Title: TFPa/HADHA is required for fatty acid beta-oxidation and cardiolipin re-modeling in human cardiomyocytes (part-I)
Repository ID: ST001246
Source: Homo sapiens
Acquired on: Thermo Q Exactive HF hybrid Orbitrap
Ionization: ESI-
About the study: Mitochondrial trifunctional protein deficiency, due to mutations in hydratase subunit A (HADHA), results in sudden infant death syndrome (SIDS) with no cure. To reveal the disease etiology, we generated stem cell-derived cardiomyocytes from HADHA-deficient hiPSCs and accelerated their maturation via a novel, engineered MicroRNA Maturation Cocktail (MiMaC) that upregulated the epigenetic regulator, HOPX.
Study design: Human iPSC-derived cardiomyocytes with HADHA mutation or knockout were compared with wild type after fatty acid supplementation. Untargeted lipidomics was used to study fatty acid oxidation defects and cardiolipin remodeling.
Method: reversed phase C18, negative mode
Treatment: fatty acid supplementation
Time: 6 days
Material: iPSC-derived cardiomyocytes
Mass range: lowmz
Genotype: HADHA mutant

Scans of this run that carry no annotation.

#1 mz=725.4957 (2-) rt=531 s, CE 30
1169.7404,21
725.4944,28
593.3723,23
417.2409,80
415.2258,141
282.2525,57
281.2485,1000
280.2368,51
279.2329,779
152.9948,142
78.9576,27

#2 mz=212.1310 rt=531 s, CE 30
156.0114,188
148.1121,1000
146.0966,466
141.0006,333
136.0426,236
92.0493,282

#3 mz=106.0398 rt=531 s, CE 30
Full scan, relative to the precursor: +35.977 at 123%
106.0398,1000
85.6380,31

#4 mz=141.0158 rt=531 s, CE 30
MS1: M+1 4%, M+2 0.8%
112.4735,1000
108.1631,918

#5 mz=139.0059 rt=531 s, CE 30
139.0060,380
96.9587,1000
81.9401,37
80.5974,28

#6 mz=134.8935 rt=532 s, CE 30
134.8936,1000
99.9245,13

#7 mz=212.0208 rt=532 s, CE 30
156.0115,216
148.1122,1000
146.0965,437
141.0004,307
136.0428,227
134.0269,53
92.0493,263

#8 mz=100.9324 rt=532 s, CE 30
100.9656,8
100.9324,1000
99.9246,717

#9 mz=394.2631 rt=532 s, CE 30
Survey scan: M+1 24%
220.7184,1000
74.0315,705

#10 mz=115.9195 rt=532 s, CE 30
115.9194,1000
99.9249,154
89.0134,355

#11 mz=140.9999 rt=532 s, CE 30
82.9602,1000

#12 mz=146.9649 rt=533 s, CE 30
111.6449,758
96.0866,1000
78.3942,814

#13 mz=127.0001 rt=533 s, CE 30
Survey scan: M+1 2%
101.5707,871
87.1372,1000
78.0719,967

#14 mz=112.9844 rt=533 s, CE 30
94.9903,1000
83.9228,871
82.9368,788
81.0154,753
79.0985,915

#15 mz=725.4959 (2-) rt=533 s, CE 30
1169.7211,17
725.4969,37
593.3723,20
417.2432,77
415.2270,132
282.2521,61
281.2487,1000
280.2364,56
279.3265,10
279.2330,869
279.1970,14
253.2171,14
218.7623,18
218.7410,14
152.9948,180
78.9578,40

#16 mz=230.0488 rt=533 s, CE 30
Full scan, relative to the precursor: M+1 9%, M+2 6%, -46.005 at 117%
217.5668,1000
195.9235,273
184.0424,303
135.9042,202
78.2980,240
76.1501,265
72.2104,218

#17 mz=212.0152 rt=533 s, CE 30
212.0114,68
156.0113,207
148.1122,1000
146.0965,512
141.0005,279
136.0427,242
134.0269,71
92.0493,283

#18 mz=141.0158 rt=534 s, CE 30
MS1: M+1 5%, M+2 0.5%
139.0896,930
128.1529,852
116.1223,888
114.0807,932
113.8936,881
109.9357,909
109.8473,998
89.0869,900
89.0218,855
88.0344,1000
87.9699,939
85.1125,887
83.9838,721
77.9955,780
76.0598,774
75.8961,911
73.9005,735
71.0900,885
71.0841,817

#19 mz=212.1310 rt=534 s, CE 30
156.0115,217
148.1122,1000
146.0965,464
141.0005,276
136.0427,221
92.0493,329

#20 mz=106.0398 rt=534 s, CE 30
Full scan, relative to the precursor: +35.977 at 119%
106.0399,1000
72.1286,28

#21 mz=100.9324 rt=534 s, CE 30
100.9323,1000
81.0825,7

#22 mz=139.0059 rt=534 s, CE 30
139.0060,402
131.9751,30
123.0359,35
114.1061,29
96.9589,1000
84.1211,26

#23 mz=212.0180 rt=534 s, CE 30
156.0116,199
148.1122,1000
146.0965,474
141.0006,272
136.0427,226
92.0494,312

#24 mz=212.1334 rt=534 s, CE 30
212.1367,83
156.0115,214
148.1122,1000
146.0965,492
141.0004,323
136.0425,201
134.0270,58
92.0494,278

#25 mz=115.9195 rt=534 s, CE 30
115.9195,1000
102.0839,82
99.9247,317
89.0134,287

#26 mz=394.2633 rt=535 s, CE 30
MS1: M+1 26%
282.3433,515
220.3047,1000
154.4206,512
75.8437,506

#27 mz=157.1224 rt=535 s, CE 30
157.1225,619
130.0399,44
114.9326,26
113.9250,1000
113.0594,15
98.9379,339
89.0233,17
89.0133,21
75.0074,55

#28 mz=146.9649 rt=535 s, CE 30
135.9348,946
104.8843,1000
79.9004,941

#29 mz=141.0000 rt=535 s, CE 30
123.8709,1000
107.0163,857
98.0944,908

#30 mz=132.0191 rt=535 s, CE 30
132.0196,313
91.0291,362
87.9635,246
77.0132,1000

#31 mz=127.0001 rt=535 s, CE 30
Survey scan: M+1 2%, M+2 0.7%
121.2813,1000
106.5176,938

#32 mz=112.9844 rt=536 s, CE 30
73.8317,1000

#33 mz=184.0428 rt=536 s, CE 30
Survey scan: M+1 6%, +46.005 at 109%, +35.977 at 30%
184.0428,1000
182.0281,10
180.1887,6
166.0322,128
157.0513,11
94.9791,31
76.9688,58

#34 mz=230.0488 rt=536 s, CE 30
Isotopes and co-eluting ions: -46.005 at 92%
217.5705,1000
184.0424,539
136.7587,197
132.2634,220
107.0435,250
103.6271,202
74.5163,277
74.0031,312

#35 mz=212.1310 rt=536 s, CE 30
156.0114,234
148.1122,1000
146.0965,453
141.0005,296
136.0427,197
134.0269,52
92.0494,281

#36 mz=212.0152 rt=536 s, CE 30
212.0117,67
156.0114,198
148.1121,1000
146.0965,377
141.0004,276
136.0427,213
134.0270,56
92.0493,236

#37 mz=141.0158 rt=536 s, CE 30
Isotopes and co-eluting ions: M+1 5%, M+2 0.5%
134.8909,1000
99.4416,967
95.6470,998
89.0694,916

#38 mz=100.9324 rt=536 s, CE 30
100.9324,1000
99.9246,654

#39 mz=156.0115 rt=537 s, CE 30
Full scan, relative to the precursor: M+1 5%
156.0116,1000
129.0451,20
110.8428,11
92.0493,404
91.1152,11
79.9795,14
78.9718,17

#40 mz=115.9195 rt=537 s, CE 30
115.9195,1000
99.9247,170
89.0133,355
87.0162,71

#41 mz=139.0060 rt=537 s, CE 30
139.0058,256
111.0758,34
96.9588,1000
76.9593,32
73.9175,34

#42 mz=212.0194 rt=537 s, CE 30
156.0114,195
148.1122,1000
146.0964,487
141.0003,320
136.0425,213
134.0269,50
92.0494,300

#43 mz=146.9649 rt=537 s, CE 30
108.9368,1000
72.8751,991

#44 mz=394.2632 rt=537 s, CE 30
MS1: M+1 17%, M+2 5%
219.7913,1000
196.3018,795
120.4612,724
114.6428,816

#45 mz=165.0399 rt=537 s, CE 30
165.0400,311
149.0086,1000
136.9321,17
121.0284,39
93.0001,14
74.9898,34

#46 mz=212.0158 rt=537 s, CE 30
156.0115,200
148.1122,1000
146.0965,444
141.0004,299
136.0426,221
134.0267,53
92.0493,296

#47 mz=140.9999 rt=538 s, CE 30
103.5715,955
92.9224,899
88.8722,876
75.5399,1000

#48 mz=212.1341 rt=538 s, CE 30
212.1373,73
156.0117,202
148.1122,1000
146.0967,394
141.0004,311
136.0427,244
92.0493,302

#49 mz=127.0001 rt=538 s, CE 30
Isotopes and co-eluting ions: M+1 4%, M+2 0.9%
122.8821,999
96.9416,838
88.9440,876
86.0353,797
81.0404,962
72.0496,1000
71.9803,933
71.0047,836

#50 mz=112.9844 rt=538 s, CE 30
108.9361,925
106.9216,992
104.0739,851
98.1108,1000
96.9128,755
96.0764,793
95.9511,824
94.9844,793
92.0572,766
91.1073,948
87.8762,867
86.1084,802
84.9902,716

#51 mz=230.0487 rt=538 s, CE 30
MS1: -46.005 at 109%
218.0027,1000
184.0412,530
88.9055,336
79.0589,329

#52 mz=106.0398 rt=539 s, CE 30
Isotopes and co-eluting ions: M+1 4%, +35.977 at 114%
106.0399,1000

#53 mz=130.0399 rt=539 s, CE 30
130.0397,1000
118.0563,133
114.3222,140
89.0133,300

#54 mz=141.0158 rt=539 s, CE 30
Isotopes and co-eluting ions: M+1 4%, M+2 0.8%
138.5796,871
121.0884,1000
109.4552,889

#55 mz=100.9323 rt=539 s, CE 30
100.9324,1000
99.9246,809

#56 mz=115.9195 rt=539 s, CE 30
115.9194,1000
99.9243,213
89.0131,347

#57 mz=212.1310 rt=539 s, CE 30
156.0115,234
148.1122,1000
146.0964,487
141.0004,307
136.0426,228
134.0268,49
92.0493,263

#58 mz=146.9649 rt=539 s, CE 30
130.3972,1000
91.3800,978
85.3421,835

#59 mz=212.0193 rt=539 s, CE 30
156.0116,169
148.1122,1000
146.0965,447
141.0002,313
136.0429,215
92.0493,310

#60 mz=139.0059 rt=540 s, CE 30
139.0065,324
134.6707,38
114.2972,46
96.9588,1000
79.8965,36

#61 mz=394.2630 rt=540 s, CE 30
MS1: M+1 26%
293.4225,268
234.6316,289
227.0448,263
217.5773,1000
178.8986,300
156.7886,264
98.6391,236

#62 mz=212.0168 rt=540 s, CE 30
156.0115,225
148.1122,1000
146.0965,437
141.0004,309
136.0428,236
92.0493,339

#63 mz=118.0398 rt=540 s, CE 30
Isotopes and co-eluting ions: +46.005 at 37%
118.0389,1000
100.9247,184
91.0290,636
